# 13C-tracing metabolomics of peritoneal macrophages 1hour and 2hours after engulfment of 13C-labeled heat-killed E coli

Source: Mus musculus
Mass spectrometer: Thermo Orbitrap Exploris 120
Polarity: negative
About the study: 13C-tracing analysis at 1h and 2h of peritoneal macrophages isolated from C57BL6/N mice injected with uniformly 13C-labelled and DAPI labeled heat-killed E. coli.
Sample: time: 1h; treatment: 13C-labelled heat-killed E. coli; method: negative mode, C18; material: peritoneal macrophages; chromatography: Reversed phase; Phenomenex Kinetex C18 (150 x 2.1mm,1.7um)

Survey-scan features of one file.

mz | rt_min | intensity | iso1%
142.975 | 0.70 | 6.7e5 | -
413.003 | 0.70 | 5.2e5 | 14
84.991 | 0.70 | 4.6e5 | -
495.006 | 0.70 | 3.4e5 | -
428.977 | 0.70 | 3.2e5 | -
360.990 | 0.70 | 2.8e5 | -
199.070 | 0.70 | 2.7e5 | -
442.993 | 0.70 | 2.4e5 | -
496.964 | 0.70 | 1.6e5 | -
726.942 | 0.70 | 1.5e5 | -
524.996 | 0.70 | 1.4e5 | -
248.960 | 0.70 | 1.3e5 | -
278.986 | 0.70 | 1.3e5 | -
658.976 | 0.70 | 1.2e5 | -
264.971 | 0.70 | 1.1e5 | -
345.983 | 0.70 | 1.0e5 | -
390.943 | 0.70 | 9.8e4 | -
345.016 | 0.70 | 9.0e5 | -
263.013 | 0.70 | 7.9e5 | -
248.997 | 0.70 | 4.8e5 | -
410.987 | 0.70 | 3.2e5 | -
560.978 | 0.70 | 2.9e5 | -
478.975 | 0.70 | 2.7e5 | -
181.072 | 0.70 | 2.7e5 | -
398.988 | 0.70 | 2.7e5 | -
492.991 | 0.70 | 2.7e5 | -
346.974 | 0.70 | 2.5e5 | -
546.962 | 0.70 | 2.4e5 | -
480.991 | 0.70 | 1.8e5 | -
158.989 | 0.70 | 1.6e5 | -
508.965 | 0.70 | 1.5e5 | -
724.984 | 0.70 | 1.4e5 | -
710.969 | 0.70 | 1.4e5 | -
412.946 | 0.70 | 1.4e5 | -
630.924 | 0.70 | 1.3e5 | -
161.022 | 0.70 | 1.1e5 | -
510.944 | 0.70 | 1.0e5 | -
592.926 | 0.70 | 9.6e4 | -
562.936 | 0.71 | 2.0e5 | -
590.967 | 0.71 | 1.8e5 | -
532.947 | 0.71 | 1.5e5 | -
414.961 | 0.71 | 1.4e5 | -
426.961 | 0.71 | 1.1e5 | -
396.972 | 0.71 | 3.2e5 | -
464.959 | 0.71 | 2.2e5 | -
328.984 | 0.71 | 2.2e5 | -
115.921 | 0.71 | 2.1e5 | -
234.981 | 0.71 | 1.9e5 | -
480.933 | 0.71 | 1.7e5 | -
384.972 | 0.71 | 1.4e5 | -
712.927 | 0.71 | 1.1e5 | -
548.920 | 0.71 | 1.1e5 | -
242.078 | 0.71 | 1.0e5 | -
181.009 | 0.72 | 7.6e5 | -
100.934 | 0.72 | 4.4e5 | -
142.998 | 0.72 | 3.0e5 | -
141.021 | 0.72 | 2.0e5 | -
494.949 | 0.72 | 2.0e5 | -
113.989 | 0.72 | 1.6e5 | -
316.984 | 0.72 | 3.8e5 | -
330.943 | 0.72 | 1.1e5 | -
466.975 | 0.72 | 1.0e5 | -
99.009 | 0.73 | 6.7e5 | -
116.929 | 0.73 | 5.6e5 | -
314.969 | 0.73 | 2.1e5 | -
382.956 | 0.73 | 1.9e5 | -
302.969 | 0.73 | 1.4e5 | -
398.930 | 0.73 | 9.5e4 | -
84.991 | 0.73 | 5.7e5 | -
166.994 | 0.73 | 4.8e5 | -
332.958 | 0.73 | 1.4e5 | -
262.955 | 0.73 | 1.1e5 | -
174.013 | 0.73 | 9.7e4 | -
243.062 | 0.74 | 7.6e5 | 11
142.999 | 0.74 | 6.4e5 | 7
219.015 | 0.74 | 6.0e5 | 7
246.981 | 0.74 | 2.6e5 | -
289.068 | 0.74 | 1.5e5 | -
135.031 | 0.74 | 4.0e5 | 7
232.966 | 0.74 | 3.2e5 | -
300.953 | 0.74 | 1.6e5 | -
248.939 | 0.74 | 1.4e5 | -
152.978 | 0.74 | 1.1e5 | -
252.083 | 0.74 | 1.1e5 | -
450.944 | 0.74 | 1.0e5 | -
368.940 | 0.74 | 9.7e4 | -
218.950 | 0.74 | 1.6e5 | -
238.067 | 0.74 | 1.1e5 | -
269.013 | 0.74 | 9.5e4 | -
204.971 | 0.74 | 9.4e4 | -
208.986 | 0.75 | 4.5e5 | 4
156.043 | 0.75 | 1.1e5 | -
94.981 | 0.75 | 9.9e4 | -
194.906 | 0.75 | 3.7e5 | -
241.012 | 0.75 | 2.5e5 | -
117.929 | 0.75 | 2.1e5 | -
170.080 | 0.75 | 2.0e5 | -
160.936 | 0.75 | 1.1e5 | -
290.945 | 0.76 | 3.9e5 | -
237.088 | 0.76 | 1.6e5 | 15
